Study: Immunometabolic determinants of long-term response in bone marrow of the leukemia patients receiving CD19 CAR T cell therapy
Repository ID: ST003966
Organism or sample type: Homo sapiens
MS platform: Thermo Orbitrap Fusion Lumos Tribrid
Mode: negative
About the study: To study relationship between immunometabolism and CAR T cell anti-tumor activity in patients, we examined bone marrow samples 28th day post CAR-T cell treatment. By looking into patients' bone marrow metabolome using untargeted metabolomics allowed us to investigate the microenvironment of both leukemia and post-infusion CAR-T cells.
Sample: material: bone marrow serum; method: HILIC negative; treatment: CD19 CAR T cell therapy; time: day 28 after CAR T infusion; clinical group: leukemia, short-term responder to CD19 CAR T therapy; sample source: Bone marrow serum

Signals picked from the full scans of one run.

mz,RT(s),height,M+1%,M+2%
203.1288,141,8.9e4,-,-
225.0698,141,5.7e5,-,-
166.0388,141,4.0e5,-,-
264.9670,141,2.1e5,-,-
183.0663,141,1.4e5,-,-
246.9658,141,1.1e5,-,-
260.9706,141,1.0e5,-,-
232.5609,141,9.4e4,-,-
327.2178,141,8.9e4,-,-
201.0769,141,8.1e4,-,-
179.0382,142,3.9e5,-,-
86.0247,142,2.7e5,-,-
117.0556,142,2.2e5,-,-
71.0502,142,1.4e5,-,-
298.2470,142,1.0e5,-,-
257.2394,142,9.2e4,-,-
248.0800,142,2.2e5,-,-
461.3125,142,1.5e5,-,-
199.0612,142,1.2e5,-,-
223.0546,142,1.1e5,-,-
291.1602,142,9.9e4,-,-
299.0752,142,9.1e4,-,-
100.9336,143,1.4e5,-,-
337.2364,143,1.0e5,-,-
247.0448,143,9.7e4,-,-
140.9863,144,8.5e5,-,-
190.9654,144,6.0e5,-,-
243.9921,144,5.6e5,-,-
127.0400,144,4.0e5,-,-
165.0460,144,3.4e5,-,-
251.1267,144,2.7e5,-,-
504.3101,144,2.2e5,-,-
211.1340,144,1.9e5,-,-
78.9232,144,1.7e5,-,-
195.0663,144,1.5e5,-,-
207.0509,144,1.3e5,-,-
173.0913,144,1.3e5,-,-
96.9601,144,1.3e5,-,-
187.0612,144,1.1e5,-,-
283.2727,144,9.8e4,-,-
337.1057,144,9.3e4,-,-
481.3135,144,2.9e5,-,-
133.9679,144,2.0e5,-,-
244.1377,144,1.7e5,-,-
269.0820,144,1.7e5,-,-
175.0513,144,1.4e5,-,-
217.0812,144,1.3e5,-,-
115.9207,144,1.1e5,-,-
183.0118,144,9.5e4,-,-
83.0138,144,8.3e4,-,-
349.2022,145,4.6e5,-,-
232.0594,145,3.1e5,-,-
163.0401,145,2.7e5,-,-
204.0876,145,2.6e5,-,-
203.0544,145,1.3e5,-,-
366.1018,145,1.3e5,-,-
417.2862,145,1.3e5,-,-
132.9234,145,1.2e5,-,-
201.0669,145,1.0e5,-,-
109.0295,145,9.7e4,-,-
157.0367,145,8.0e4,-,-
154.0986,145,7.8e4,-,-
253.1446,145,6.3e5,17,-
294.6196,145,2.4e5,-,-
471.2427,145,1.3e5,-,-
173.0453,145,1.3e5,-,-
244.9678,145,1.1e5,-,-
224.0679,145,9.7e4,-,-
78.9216,146,6.4e5,-,-
100.9259,146,1.3e5,-,-
128.0353,146,8.7e4,-,-
205.0717,146,5.9e5,-,-
158.9500,146,4.0e5,-,-
165.0195,146,3.6e5,-,-
300.1354,146,2.2e5,-,-
445.3175,146,2.2e5,-,-
279.6143,146,1.9e5,-,-
163.0612,146,1.6e5,-,-
265.0928,146,1.6e5,-,-
223.0823,146,1.1e5,-,-
112.0153,147,5.5e5,-,-
153.0194,147,4.3e5,-,-
71.0138,147,3.8e5,-,-
284.2232,147,2.9e5,-,-
164.0434,147,2.6e5,-,-
113.0275,147,8.1e4,-,-
115.0435,148,7.0e5,9,-
225.1132,148,2.6e5,-,-
297.1699,148,9.7e4,-,-
227.0674,148,8.2e5,10,-
93.0346,148,1.9e5,-,-
287.0886,148,1.8e5,-,-
261.0745,148,1.1e5,-,-
469.2270,148,1.1e5,-,-
164.0023,148,1.0e5,-,-
209.0680,149,1.1e6,9,-
197.0222,149,2.6e5,-,-
178.2969,149,2.2e5,-,-
225.5714,149,1.3e5,-,-
132.9002,149,7.8e4,-,-
